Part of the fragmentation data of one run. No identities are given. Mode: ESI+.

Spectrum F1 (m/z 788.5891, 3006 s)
M/Z,RelativeIntensity
184.0878,90
601.6862,156
602.7075,188
603.7122,1000
647.7776,29
675.8644,31
676.7794,34
690.8361,22
730.7168,337
770.3076,36
770.9547,124
771.9335,41

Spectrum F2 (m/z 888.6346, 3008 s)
M/Z,RelativeIntensity
195.0388,1000
212.2253,108
474.7836,98
498.5452,108
533.6211,77
547.8929,66
577.8698,85
605.8323,85
620.7311,78
623.6727,72
627.0488,69
627.9805,115
628.8636,153
629.8682,178
633.7667,89
644.7347,77
647.9482,129
668.1295,130
673.1069,95
704.9335,63
721.6270,70
764.6450,109
777.0287,189
777.8687,192
813.8148,149
830.0774,94
831.9095,291
832.9275,166
853.8793,215
855.0532,148
857.0016,80
857.9116,116
871.2299,243
871.9451,910
872.9805,230
880.4316,91

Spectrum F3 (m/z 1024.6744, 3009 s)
M/Z,RelativeIntensity
520.6971,294
538.6461,113
637.5319,27
682.9494,28
700.0522,29
700.8520,71
722.8185,26
757.9694,33
817.8840,35
844.9751,107
862.8611,148
895.1791,37
912.1713,26
913.0690,51
1000.3290,27
1002.9943,20
1007.0271,1000

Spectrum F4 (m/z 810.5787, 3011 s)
M/Z,RelativeIntensity
184.0874,111
306.3276,53
505.5683,99
539.5507,27
622.6565,20
623.7257,34
625.6849,1000
626.4896,32
647.6634,44
650.7533,45
651.7377,74
652.6680,53
668.4601,21
669.7362,362
678.8157,21
679.7695,22
695.6077,197
696.5245,21
711.7748,41
712.7690,36
747.7291,21
749.7100,21
750.9340,21
751.7581,21
752.7533,46
765.6970,30
792.7964,223
793.8083,139

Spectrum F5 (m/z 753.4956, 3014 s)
M/Z,RelativeIntensity
439.5142,22
569.6995,179
570.6571,122
612.8975,20
621.8234,20
647.8239,37
679.7147,38
680.6321,38
693.6929,1000
694.6759,819
695.6584,56
706.4731,32
735.9076,60

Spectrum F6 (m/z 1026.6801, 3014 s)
M/Z,RelativeIntensity
520.6951,46
521.6736,202
522.7400,133
538.7166,25
540.5939,22
684.8804,93
702.8104,29
845.7476,27
846.8713,79
864.8536,79
914.8943,23
1008.9000,1000
1009.9198,40

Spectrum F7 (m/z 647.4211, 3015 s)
M/Z,RelativeIntensity
479.2352,61
535.2972,509
591.3600,1000
647.4226,894

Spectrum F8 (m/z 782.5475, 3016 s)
M/Z,RelativeIntensity
184.1066,1000
185.0760,171
186.0711,37
196.2209,26
346.3659,23
518.4810,20
521.4938,27
597.8142,30
626.4468,34
628.7349,23
640.6625,26
641.7213,243
643.8054,25
647.6882,277
669.7689,20
670.8004,98
679.5836,24
695.6155,470
696.7688,27
697.6676,21
706.5858,24
719.9469,26
722.1202,22
722.9882,40
723.7961,64
724.8213,33
738.9454,27
746.9193,22
764.0377,84
764.9865,172
765.8118,87

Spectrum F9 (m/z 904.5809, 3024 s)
M/Z,RelativeIntensity
211.0905,92
240.9575,84
304.1271,87
329.9763,88
475.7161,72
543.8167,101
547.5253,112
556.8878,95
563.7786,78
583.7672,75
593.5114,143
603.6805,73
604.7811,79
608.7247,69
638.7062,78
674.7930,139
718.5299,96
720.9620,123
722.6438,74
746.7461,69
757.7961,80
761.7764,82
777.9637,83
779.8640,69
791.9968,190
792.9811,386
829.9462,78
845.0088,283
846.8105,330
868.9221,200
869.7601,196
870.9702,462
872.9070,82
886.2903,375
886.9668,1000
888.0564,629

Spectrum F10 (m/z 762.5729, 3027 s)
M/Z,RelativeIntensity
184.0769,217
184.8649,23
575.8590,26
576.9218,36
577.7191,1000
578.8551,26
606.8188,30
621.7095,74
704.7570,98
743.8082,29
744.8138,146
745.8132,28

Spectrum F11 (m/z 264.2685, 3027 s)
M/Z,RelativeIntensity
82.0252,46
133.1650,1000
133.9016,159
149.1793,25
151.1338,65
202.8815,36
206.2650,80
227.0985,29
246.2936,843
247.2776,425
252.2687,25
255.7800,68

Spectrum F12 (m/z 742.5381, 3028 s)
M/Z,RelativeIntensity
184.0917,1000
353.3433,34
379.4317,48
601.7126,46
649.6506,27
682.7267,102
683.6171,168
696.6670,20
697.6490,95
723.8164,32
724.7275,84
725.6697,28

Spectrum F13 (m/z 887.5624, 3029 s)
M/Z,RelativeIntensity
95.8796,118
142.1225,107
184.0733,878
223.8111,111
240.1559,124
260.9201,115
283.0194,1000
284.0218,318
317.0604,131
333.0864,158
396.9666,115
605.5397,266
627.5345,947
861.9313,134

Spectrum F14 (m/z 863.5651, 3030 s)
M/Z,RelativeIntensity
239.2622,27
310.3710,34
520.7817,104
521.7721,255
538.7805,52
539.8545,97
577.6812,41
581.6104,82
585.6777,28
602.7562,21
603.7795,167
663.8622,20
669.7949,24
683.8484,25
695.7623,22
731.0625,22
731.8229,80
732.8359,262
733.6360,20
751.9232,47
761.0453,20
769.8728,36
804.2117,56
805.9320,49
828.0750,23
831.8610,90
845.8494,1000
847.1199,78
854.7388,25

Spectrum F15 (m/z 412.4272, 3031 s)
M/Z,RelativeIntensity
90.0916,33
95.0856,31
97.1014,32
109.1012,22
123.1171,21
142.1225,75
282.3158,133
300.3259,1000
310.3461,20
326.3764,40
338.3761,76
340.3581,23
351.3642,32
352.3935,30
370.4035,93
382.4051,53
383.4081,100
384.4120,56
394.4044,249

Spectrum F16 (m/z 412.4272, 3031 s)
M/Z,RelativeIntensity
143.0894,114
166.1049,113
301.3409,1000
323.6508,115
329.4074,130
380.6541,252

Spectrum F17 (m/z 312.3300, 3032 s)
M/Z,RelativeIntensity
69.9496,777
120.9523,214
125.1332,433
150.8757,154
178.0216,170
210.1530,311
270.3343,959
271.1794,323
296.1372,1000

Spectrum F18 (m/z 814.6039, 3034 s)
M/Z,RelativeIntensity
184.1707,292
253.2987,24
627.7621,106
628.8094,118
629.7365,1000
630.5953,35
656.0564,22
673.7872,57
700.6996,22
702.8542,114
714.9109,23
716.8153,38
728.0999,25
738.8424,22
754.6901,33
755.8834,109
756.8507,131
757.6777,27
768.6644,24
771.0886,21
778.8188,27
782.9901,32
784.8647,21
796.9407,253
797.9866,31
805.7198,44

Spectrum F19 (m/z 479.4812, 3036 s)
M/Z,RelativeIntensity
109.0888,178
111.1498,145
123.1218,178
125.1455,182
127.1012,34
137.1427,138
139.1656,101
151.1633,375
153.1756,93
165.1878,153
167.2155,36
177.2084,29
191.2413,86
193.2391,225
207.2319,71
219.2662,29
221.2473,51
233.2500,91
235.2980,64
335.4135,34
367.2298,42
423.4588,1000
433.4923,58
437.4839,56

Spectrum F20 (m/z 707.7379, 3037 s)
M/Z,RelativeIntensity
184.0732,1000
185.0768,22
186.0770,31
354.3728,213
355.3763,186

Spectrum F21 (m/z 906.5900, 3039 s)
M/Z,RelativeIntensity
255.2560,77
287.0987,251
312.7326,94
348.3758,87
355.0816,250
429.2328,197
456.5553,88
460.0412,102
547.6484,90
559.8423,98
601.6729,607
625.6071,97
646.7477,128
648.7413,143
657.0148,81
697.6914,163
719.8269,116
720.7609,267
721.9244,109
732.0273,78
738.7539,90
784.9967,133
793.8418,127
825.1499,134
830.8308,208
846.9282,241
847.9224,83
848.8047,224
861.7479,108
870.8181,76
871.9402,164
872.6429,134
887.9730,257
888.9075,1000
889.9618,186
897.8130,79

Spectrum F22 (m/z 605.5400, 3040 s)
M/Z,RelativeIntensity
149.1203,214
163.2052,142
191.2473,101
323.3672,350
324.3774,94
493.5370,111
512.7622,96
530.7198,1000
531.7260,443
545.8661,134
547.7295,95
548.9008,393
549.6194,425
586.8375,169
587.7455,852
588.7347,102

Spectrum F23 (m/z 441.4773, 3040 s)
M/Z,RelativeIntensity
110.9666,23
175.1953,50
203.2374,89
217.1638,46
231.2267,980
231.9811,23
233.1089,23
259.2914,36
269.0548,99
273.3305,909
274.1754,33
313.3050,23
315.3118,85
339.2205,27
343.2524,46
365.8044,21
368.3719,32
381.4079,88
385.4345,55
399.3577,52
405.6898,35
411.3796,85
413.4724,44
423.5073,1000

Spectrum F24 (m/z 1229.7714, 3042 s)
M/Z,RelativeIntensity
303.3706,225
356.7287,290
433.4941,237
501.7451,566
522.7544,233
540.5468,303
554.8569,222
609.9086,292
702.4684,279
719.7163,211
729.4871,212
731.0615,500
796.0238,351
819.5356,291
825.3341,218
827.9766,518
841.3805,218
889.6368,273
892.2982,394
966.0704,303
1000.2192,319
1001.0742,290
1006.1689,306
1028.3900,355
1040.2258,221
1067.9852,219
1072.0073,634
1079.9189,333
1090.8154,389
1108.1478,294
1117.6899,1000
1186.0128,333
1193.3870,413
1197.7406,703
1211.9048,697
1213.4008,301

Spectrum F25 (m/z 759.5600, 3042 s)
M/Z,RelativeIntensity
124.9998,34
184.0732,1000
185.0768,318
186.0776,224
187.0813,29

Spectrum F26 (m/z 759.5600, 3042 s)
M/Z,RelativeIntensity
184.1195,1000
185.1125,408
186.1546,233
187.1349,31
281.1936,25
504.3824,31
602.9722,23
646.8364,23
740.9537,21
741.8799,41

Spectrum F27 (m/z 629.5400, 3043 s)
M/Z,RelativeIntensity
271.3418,40
272.3134,78
339.4189,547
340.4121,1000
341.4089,613
345.4237,22
346.4189,28
347.4294,25
431.4937,48
487.7082,24
517.5848,210
543.6573,36
571.7357,46
573.6032,39
593.8069,25
610.8304,89
611.7605,213
612.6760,23

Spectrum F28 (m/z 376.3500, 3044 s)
M/Z,RelativeIntensity
109.1009,13
123.1165,13
135.0804,13
151.0754,13
292.2019,18
293.1858,46
302.1854,37
358.2493,17
358.3456,12
376.3553,1000

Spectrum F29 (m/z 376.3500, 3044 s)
M/Z,RelativeIntensity
99.1090,132
169.1782,266
190.1940,84
210.1745,82
232.2813,83
234.2416,98
262.3286,69
263.2530,86
279.1788,62
305.2473,125
318.6584,173
330.4061,70
331.2429,131
334.8057,170
340.3280,86
341.2458,160
359.3169,1000
367.2572,97

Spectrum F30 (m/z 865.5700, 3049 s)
M/Z,RelativeIntensity
540.6819,107
574.9603,77
581.0602,82
582.6162,148
583.4939,145
599.7824,151
603.8310,106
604.8772,113
605.7994,335
614.6992,134
629.8549,120
640.7302,96
679.6533,94
680.7234,99
696.8030,158
702.8926,78
725.9280,377
726.8933,373
734.8646,79
752.8927,447
753.8668,540
766.9135,90
771.9392,100
781.0563,91
790.0773,173
803.0208,107
806.7750,141
807.8708,191
809.8704,77
829.9305,124
830.8793,114
833.8250,910
843.3066,91
846.9453,159
847.8258,1000
849.1504,130

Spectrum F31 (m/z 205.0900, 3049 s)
M/Z,RelativeIntensity
81.1012,53
87.9646,50
94.9029,37
122.1522,68
122.8344,113
133.0955,217
145.1742,133
149.1959,1000
162.2027,59
163.1440,646
166.0816,48
177.2093,120

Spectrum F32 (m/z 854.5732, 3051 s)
M/Z,RelativeIntensity
184.1610,305
340.3788,66
374.1962,70
476.5497,61
494.5802,69
502.5975,91
507.4174,66
546.6053,64
575.7656,237
577.9482,80
585.8446,318
588.6952,82
593.7733,67
599.7410,99
600.4474,91
640.7240,65
649.6252,104
695.6711,464
699.9291,151
714.8182,69
715.8555,72
724.6641,88
738.7268,68
742.0660,66
754.0518,182
757.9437,60
781.9462,61
794.9495,331
795.8466,153
796.9248,163
818.1521,79
818.8566,110
820.9294,195
827.3438,64
836.7786,1000
837.8246,392

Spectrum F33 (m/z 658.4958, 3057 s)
M/Z,RelativeIntensity
294.3046,149
320.3954,47
322.3315,78
326.1616,36
459.5208,97
467.6831,28
495.6517,76
503.6586,34
512.6750,33
527.6640,30
545.6871,29
546.6313,138
557.7509,33
559.6170,36
571.5978,155
583.7742,29
584.7122,27
586.9567,35
595.7514,35
598.8671,41
599.9628,59
600.6779,173
601.7460,49
602.6870,66
612.7867,37
613.7019,55
622.8034,46
623.7596,35
626.1372,47
626.7698,1000
627.7539,802
628.8469,44
639.7875,253
640.7288,564
641.7033,265
650.1657,26

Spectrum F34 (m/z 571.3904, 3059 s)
M/Z,RelativeIntensity
263.3089,27
370.6751,21
372.4111,27
380.6881,21
414.7188,21
439.7695,22
449.5211,25
455.6727,29
457.7262,22
459.4934,68
496.7121,26
497.5352,23
507.6888,21
512.8868,25
513.8276,62
514.6893,77
515.5482,1000
516.4765,41
524.7365,26
525.8466,31
526.6093,24
534.7354,21
535.7632,32
536.7226,26
537.7490,25
539.7465,27
543.7349,21
552.7638,634
553.6743,749
554.6593,108
562.0297,23
563.2502,53

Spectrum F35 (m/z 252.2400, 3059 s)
M/Z,RelativeIntensity
113.1377,32
138.1151,245
140.1456,183
153.1283,274
155.1687,58
180.2198,1000
180.9085,45

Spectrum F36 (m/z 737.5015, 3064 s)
M/Z,RelativeIntensity
104.0506,38
106.9144,35
138.0317,37
184.0732,1000
185.0771,132
200.8510,39
218.8353,34
237.8351,38
267.0755,43
342.3083,48
403.4023,67
434.1754,41
436.4237,47
549.3109,92
605.3809,120
639.4409,161
661.4453,132

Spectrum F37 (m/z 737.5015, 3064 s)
M/Z,RelativeIntensity
184.2046,241
185.2323,45
495.7437,20
550.8148,27
551.7588,161
552.7539,891
595.8983,24
596.8046,60
624.8119,50
625.7704,50
636.7605,27
638.7258,29
639.7587,295
645.7814,23
647.7043,53
649.5217,25
650.7571,30
661.7583,37
662.5917,36
677.8458,73
678.7975,53
679.6936,1000
680.8184,49
681.6575,31
691.7582,113
692.7684,38
705.8311,29
707.6099,22
718.7938,67
719.8837,361
720.9032,78
728.3190,23

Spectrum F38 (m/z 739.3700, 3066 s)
M/Z,RelativeIntensity
598.6875,69
641.6630,39
647.6621,27
648.7323,286
680.7577,37
681.6389,28
693.8138,40
720.5698,47
721.8402,232
722.5770,1000

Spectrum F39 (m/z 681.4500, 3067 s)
M/Z,RelativeIntensity
264.2678,31
265.2713,22
495.2539,41
497.2762,34
550.3161,160
551.3192,401
552.3330,24
553.3386,51
605.3790,25
606.3781,208
607.3817,1000
609.3928,40
663.4435,913

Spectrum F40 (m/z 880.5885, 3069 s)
M/Z,RelativeIntensity
211.0907,135
227.7942,212
342.6833,152
364.8377,203
409.8484,133
534.0770,204
586.5037,146
601.4795,144
603.9445,235
613.0622,455
633.0796,111
635.3220,139
636.6038,123
644.9301,279
647.0464,298
647.6956,389
657.8436,243
666.0195,130
675.8120,252
679.7535,448
701.6829,321
706.5973,122
719.9469,237
751.9343,356
757.9801,368
768.9218,302
775.0006,131
777.1006,272
798.4158,406
803.0812,211
820.4744,122
822.3193,345
831.3158,206
851.0057,242
862.9979,932
864.0002,1000

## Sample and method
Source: Homo sapiens
Instrument: LTQ Orbitrap Velos
Material: primary human airway epithelial cells
Treatment: icMERS-CoV infection
Time: 48 h
Method: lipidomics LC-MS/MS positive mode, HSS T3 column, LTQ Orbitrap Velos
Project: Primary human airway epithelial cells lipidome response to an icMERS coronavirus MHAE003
